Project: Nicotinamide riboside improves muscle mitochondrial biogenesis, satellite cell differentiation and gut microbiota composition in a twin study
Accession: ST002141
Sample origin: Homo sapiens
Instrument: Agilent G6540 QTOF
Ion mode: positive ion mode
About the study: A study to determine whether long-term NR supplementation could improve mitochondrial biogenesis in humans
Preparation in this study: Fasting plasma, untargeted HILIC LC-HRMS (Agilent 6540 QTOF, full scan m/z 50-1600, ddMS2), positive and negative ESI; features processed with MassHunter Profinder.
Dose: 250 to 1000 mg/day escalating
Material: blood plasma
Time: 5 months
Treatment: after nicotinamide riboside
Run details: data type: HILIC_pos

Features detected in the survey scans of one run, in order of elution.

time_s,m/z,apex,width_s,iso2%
181,193.142,4.5e2,10,-
181,659.514,4.4e2,24,-
182,391.340,7.1e2,21,-
182,242.219,5.6e2,9,-
182,195.149,5.1e2,7,-
182,385.352,4.6e2,7,-
182,158.068,4.2e2,13,-
182,300.200,4.0e2,3,-
183,244.192,1.2e3,17,-
183,187.058,7.6e2,4,-
183,396.356,5.5e2,15,-
183,131.162,4.8e2,12,-
183,139.050,4.6e2,23,-
183,364.307,4.5e2,14,-
183,710.207,4.2e2,13,-
183,665.460,4.0e2,13,-
183,122.081,1.1e3,31,-
183,199.131,8.2e2,9,-
183,541.450,6.4e2,29,-
183,231.172,6.2e2,4,-
183,266.172,5.3e2,4,-
183,155.117,4.4e2,15,-
183,344.226,4.0e2,4,-
184,282.280,8.7e2,14,-
184,378.325,7.4e2,26,-
184,114.065,6.4e2,11,-
184,398.374,5.5e2,7,-
184,601.517,5.5e2,9,-
184,422.350,4.2e2,4,-
185,584.474,1.2e3,42,-
185,272.230,5.8e2,13,-
185,265.115,3.7e2,8,-
185,428.337,8.3e2,13,-
185,226.179,7.5e2,9,-
185,210.161,6.4e2,13,-
185,428.386,5.9e2,21,-
185,156.113,5.9e2,4,-
185,290.283,4.9e2,11,-
185,199.180,4.7e2,8,-
185,885.545,3.6e2,3,-
186,601.471,5.9e2,10,-
186,538.535,5.5e2,21,-
186,153.138,3.8e2,2,-
186,603.533,5.5e2,9,-
186,484.408,4.6e2,8,-
187,300.200,4.4e2,7,-
187,347.316,4.4e2,15,-
187,440.384,4.3e2,6,-
187,125.937,4.2e2,4,-
187,429.338,4.1e2,20,-
187,318.026,4.0e2,5,-
188,312.326,1.6e3,10,-
188,86.908,8.6e2,5,-
188,672.528,6.2e2,7,-
188,542.430,5.0e2,12,-
188,224.128,4.9e2,10,-
188,365.345,4.9e2,18,-
188,111.091,4.0e2,6,-
188,80.947,3.7e2,10,-
188,194.118,2.0e3,101,-
188,141.102,4.2e2,8,-
189,309.299,4.7e2,11,-
189,214.181,4.4e2,9,-
189,382.380,8.0e2,6,-
189,385.349,4.1e2,5,-
189,156.109,3.9e2,5,-
190,203.064,6.7e2,23,-
190,628.498,6.5e2,10,-
190,229.199,5.6e2,4,-
190,422.347,4.0e2,9,-
190,171.150,4.0e2,27,-
191,257.222,5.0e2,4,-
191,454.377,3.8e2,6,-
191,155.117,5.7e2,10,-
191,123.056,4.6e2,9,-
191,386.122,4.2e2,5,-
192,234.222,5.9e2,7,-
192,144.102,1.6e3,6,-
192,226.183,5.7e2,7,-
192,484.411,4.3e2,4,-
193,227.173,1.0e3,6,-
193,150.127,4.4e2,8,-
193,226.105,4.2e2,4,-
194,391.343,7.4e2,12,-
194,199.132,4.8e2,3,-
194,213.141,4.0e2,4,-
194,344.226,3.7e2,5,-
194,333.300,7.2e2,7,-
194,60.081,5.9e2,2,-
194,90.935,5.7e2,7,-
194,322.285,5.4e2,5,-
194,119.089,3.9e2,7,-
195,377.326,1.1e3,41,-
195,708.498,4.9e2,3,-
195,208.133,4.9e2,5,-
195,156.114,4.5e2,5,-
195,59.060,4.3e2,8,-
195,166.086,4.0e2,5,-
196,281.090,8.4e2,4,-
196,190.913,8.3e2,2,-
